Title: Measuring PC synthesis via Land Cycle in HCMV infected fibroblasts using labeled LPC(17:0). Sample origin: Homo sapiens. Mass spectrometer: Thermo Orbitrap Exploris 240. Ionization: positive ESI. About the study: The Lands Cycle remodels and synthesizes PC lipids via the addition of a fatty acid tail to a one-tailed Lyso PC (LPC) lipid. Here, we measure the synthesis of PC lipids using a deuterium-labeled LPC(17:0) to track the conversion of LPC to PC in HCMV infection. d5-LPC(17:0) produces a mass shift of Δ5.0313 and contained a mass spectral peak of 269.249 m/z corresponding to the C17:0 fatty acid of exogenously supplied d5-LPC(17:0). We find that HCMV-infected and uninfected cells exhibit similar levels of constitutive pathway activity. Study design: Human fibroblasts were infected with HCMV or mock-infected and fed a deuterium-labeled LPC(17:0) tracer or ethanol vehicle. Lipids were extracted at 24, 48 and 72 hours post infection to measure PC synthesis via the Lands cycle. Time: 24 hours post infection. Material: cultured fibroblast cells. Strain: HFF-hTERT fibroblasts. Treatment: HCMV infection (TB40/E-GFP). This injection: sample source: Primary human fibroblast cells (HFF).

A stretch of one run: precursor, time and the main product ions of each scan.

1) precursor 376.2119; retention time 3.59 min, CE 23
Product m/z	rel. int.
52.9086	67
88.9781	100
98.8935	73
196.0071	85
206.7959	76
228.9713	83
268.2280	79
320.9868	79

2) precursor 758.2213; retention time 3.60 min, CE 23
Product m/z	rel. int.
80.9478	8
124.0213	5
149.0450	9
167.0555	11
202.0894	10
221.0849	14
225.0431	15
231.2542	5
239.0954	17
239.8606	5
281.0504	46
295.1032	10
295.9642	5
299.0616	100
313.1128	7
341.0179	15
355.0702	51
359.0277	42
415.0361	45
427.9371	5
429.0886	55
503.1071	52
726.9666	5

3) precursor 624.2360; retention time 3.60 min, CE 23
Product m/z	rel. int.
156.8676	100
177.1609	94
203.2454	91
222.1067	100
235.1996	98
503.6989	100

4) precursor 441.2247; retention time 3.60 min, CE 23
Product m/z	rel. int.
109.9069	3
116.1369	3
441.2240	100

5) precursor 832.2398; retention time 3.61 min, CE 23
Product m/z	rel. int.
221.0843	21
239.0958	20
281.0520	11
299.0618	27
355.0697	100
415.0373	20
429.0890	14
432.1249	10
453.0724	10
648.7023	11
815.2084	10

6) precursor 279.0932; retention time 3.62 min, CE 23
Product m/z	rel. int.
163.9673	7
167.0356	7
228.9638	13
279.0934	100

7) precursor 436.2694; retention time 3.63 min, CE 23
Product m/z	rel. int.
59.0869	15
62.9038	17
71.9502	14
107.9859	18
202.0775	100
295.8062	18
406.3497	18

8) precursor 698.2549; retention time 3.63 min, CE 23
Product m/z	rel. int.
110.1296	18
125.9893	17
202.0778	100
228.9663	27
415.0205	17
438.0195	20

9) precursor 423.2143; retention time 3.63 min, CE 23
Product m/z	rel. int.
122.9057	6
154.9224	5
186.9810	5
202.0780	22
203.0813	8
249.9725	6
423.2142	100

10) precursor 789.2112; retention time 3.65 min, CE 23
Product m/z	rel. int.
105.9165	10
139.0856	12
162.0963	10
169.1240	11
193.0497	20
202.0775	58
298.0139	10
381.1726	10
418.7847	11
772.1864	100

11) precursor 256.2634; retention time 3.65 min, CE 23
Product m/z	rel. int.
202.0780	1
256.2633	100

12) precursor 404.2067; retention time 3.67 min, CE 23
Product m/z	rel. int.
94.0912	86
111.9809	85
123.1006	100
284.0715	81
355.0258	89

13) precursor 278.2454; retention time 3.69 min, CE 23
Product m/z	rel. int.
82.9796	92
202.2245	84
278.2455	100

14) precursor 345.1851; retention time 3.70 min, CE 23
Product m/z	rel. int.
51.9707	63
90.9288	87
239.8222	71
283.2369	66
286.8398	67
325.8975	64
345.1824	100

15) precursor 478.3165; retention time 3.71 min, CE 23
Product m/z	rel. int.
202.0895	100
222.9817	55
263.8827	53
355.2465	57

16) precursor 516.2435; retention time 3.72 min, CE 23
Product m/z	rel. int.
60.0458	1
181.7957	1
184.1520	1
216.7931	1
516.2430	100

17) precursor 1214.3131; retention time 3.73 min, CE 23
Product m/z	rel. int.
161.2069	6
193.0497	15
202.0893	10
228.9627	8
233.0067	7
242.9318	7
247.7319	6
269.8989	6
275.3171	6
331.3169	7
385.0924	11
429.1179	11
503.4455	7
621.1619	14
624.3826	8
791.1584	8
792.1517	7
1001.9183	7
1141.2539	7
1154.1978	7
1197.2865	100
1198.2948	12

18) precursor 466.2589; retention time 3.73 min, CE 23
Product m/z	rel. int.
90.8740	79
95.9214	87
265.8329	86
365.7752	93
396.1972	100

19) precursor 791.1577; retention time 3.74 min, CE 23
Product m/z	rel. int.
228.9685	1
791.1566	100

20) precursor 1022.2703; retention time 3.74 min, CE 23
Product m/z	rel. int.
193.0500	7
283.3370	4
332.0408	4
385.0920	11
429.1175	6
527.3882	5
562.4421	5
671.5457	5
951.4905	5
1005.2428	100
1006.2377	7
1006.3802	4

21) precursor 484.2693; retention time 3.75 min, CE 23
Product m/z	rel. int.
92.9545	30
202.0895	63
269.9335	31
484.2749	100

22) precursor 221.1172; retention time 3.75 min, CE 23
Product m/z	rel. int.
80.9493	4
90.9768	13
197.9101	4
202.0894	7
221.1170	100

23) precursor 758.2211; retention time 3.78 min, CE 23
Product m/z	rel. int.
80.9480	7
149.0449	16
200.1327	6
208.2642	5
221.0847	18
225.0122	6
225.0427	9
228.9722	6
239.0948	13
252.2483	5
281.0506	48
295.1016	7
299.0615	100
341.0179	11
355.0695	44
359.0280	43
369.1228	6
373.9755	5
415.0359	50
429.0886	66
471.8477	6
503.1070	60
521.8187	7
725.7074	7

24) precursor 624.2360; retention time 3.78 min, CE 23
Product m/z	rel. int.
157.9817	82
318.9228	95
324.0547	88
416.7462	99
469.4791	100

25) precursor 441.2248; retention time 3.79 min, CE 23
Product m/z	rel. int.
74.9247	3
153.1017	3
215.8643	3
228.9694	5
242.9661	3
312.9626	3
441.2241	100

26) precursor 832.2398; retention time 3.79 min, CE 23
Product m/z	rel. int.
94.0453	8
161.1407	8
221.0846	9
239.0958	12
253.7605	8
281.0511	16
299.0616	31
355.0695	100
359.0284	20
415.0376	24
425.1626	11
627.7608	10
682.3180	9
694.1675	10
760.4711	9

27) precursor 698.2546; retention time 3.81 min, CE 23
Product m/z	rel. int.
158.0317	51
202.0895	100
221.0840	67
309.0929	61
369.1217	93
476.1823	61
537.6240	53

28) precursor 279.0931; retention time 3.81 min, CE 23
Product m/z	rel. int.
68.0090	5
87.9734	6
97.9913	5
102.9904	5
119.1174	5
202.0895	10
228.9664	8
255.0330	6
257.1957	5
261.2161	5
279.0931	100

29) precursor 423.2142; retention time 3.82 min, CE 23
Product m/z	rel. int.
69.9531	5
181.9251	5
216.0564	5
372.9833	5
423.2138	100

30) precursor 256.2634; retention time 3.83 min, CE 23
Product m/z	rel. int.
256.2632	100

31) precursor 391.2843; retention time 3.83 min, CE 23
Product m/z	rel. int.
129.9444	39
228.9649	100
229.8802	45
237.1674	41
244.9906	45

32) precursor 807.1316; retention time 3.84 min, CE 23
Product m/z	rel. int.
92.0397	97
105.8469	92
138.1684	87
228.9615	86
243.9237	81
795.5173	90
807.1406	100

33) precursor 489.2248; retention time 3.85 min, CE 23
Product m/z	rel. int.
115.0284	6
132.1099	4
228.9596	11
228.9733	10
242.0236	5
400.9861	7
466.3226	5
489.2250	100

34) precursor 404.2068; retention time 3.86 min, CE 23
Product m/z	rel. int.
69.9745	67
116.8379	66
133.0486	82
224.9632	77
270.8367	74
357.2240	81
361.2504	100

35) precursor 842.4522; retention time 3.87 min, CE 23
Product m/z	rel. int.
164.0266	56
225.1117	92
251.2744	52
341.1957	100
357.6983	54
367.7625	52
550.7526	56
807.4186	92

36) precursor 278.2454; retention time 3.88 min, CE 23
Product m/z	rel. int.
78.0140	16
88.9222	19
89.1226	19
102.1002	18
110.0524	16
202.0779	100
203.0837	21
278.2462	46

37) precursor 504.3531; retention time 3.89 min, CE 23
Product m/z	rel. int.
77.0108	23
86.9109	21
202.0779	100
312.3273	24

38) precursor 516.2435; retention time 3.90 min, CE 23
Product m/z	rel. int.
135.1429	2
202.0778	8
363.9830	2
501.5993	2
516.2433	100

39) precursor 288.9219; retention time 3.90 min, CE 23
Product m/z	rel. int.
85.9290	15
158.9852	16
202.0776	100
220.9340	29

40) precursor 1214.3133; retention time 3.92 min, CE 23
Product m/z	rel. int.
176.9527	7
193.0500	6
202.0775	40
228.9715	8
243.1055	6
260.8888	6
264.9834	6
385.0943	6
577.1303	9
621.1579	14
681.7202	6
791.1518	7
1130.8760	6
1197.2856	100
1198.2842	8

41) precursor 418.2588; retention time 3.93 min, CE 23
Product m/z	rel. int.
144.1020	48
152.1484	46
202.0894	100
228.9642	54
246.0832	44
310.2369	53
342.1821	52
378.9952	52

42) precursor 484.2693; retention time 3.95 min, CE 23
Product m/z	rel. int.
63.0426	24
131.0427	31
136.1810	29
161.9726	28
202.0895	57
210.1282	29
444.9972	30
462.9961	29
484.2745	100

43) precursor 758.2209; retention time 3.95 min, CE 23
Product m/z	rel. int.
149.0449	10
167.0557	14
221.0844	14
225.0434	7
228.9671	9
239.0952	12
281.0513	31
295.1043	8
299.0619	100
341.0182	13
355.0697	41
359.0280	24
415.0360	44
429.0880	65
503.1068	48
599.8566	5
758.2202	11

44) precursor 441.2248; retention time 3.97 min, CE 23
Product m/z	rel. int.
68.9496	3
84.1203	2
163.9774	2
257.0541	2
276.0166	3
348.7055	3
441.2244	100

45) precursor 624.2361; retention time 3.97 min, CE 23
Product m/z	rel. int.
81.0182	39
215.0592	43
228.9673	100
330.8741	43

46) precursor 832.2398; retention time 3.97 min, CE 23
Product m/z	rel. int.
90.9114	10
107.9669	14
162.9309	9
191.9712	10
202.0894	17
221.0853	15
228.9739	9
239.0947	20
281.0517	12
299.0610	27
355.0697	100
367.7206	10
415.0367	18
429.0913	13
770.0854	10

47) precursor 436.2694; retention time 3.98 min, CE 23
Product m/z	rel. int.
84.0017	60
88.9780	100
93.9693	55
270.2990	65

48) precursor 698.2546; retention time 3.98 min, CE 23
Product m/z	rel. int.
112.0171	52
118.9299	64
128.9322	53
129.9970	56
221.0849	75
228.9664	100
340.4142	65
551.7253	62
634.0590	68

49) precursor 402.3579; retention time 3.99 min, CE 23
Product m/z	rel. int.
63.9970	8
71.0436	8
108.1386	10
123.0031	8
202.0894	15
217.9176	8
283.2633	42
402.3575	100

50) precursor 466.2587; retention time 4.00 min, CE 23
Product m/z	rel. int.
96.0593	84
182.1627	76
255.8770	86
306.3648	100
434.2516	79
445.1090	99

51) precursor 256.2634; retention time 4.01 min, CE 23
Product m/z	rel. int.
256.2631	100
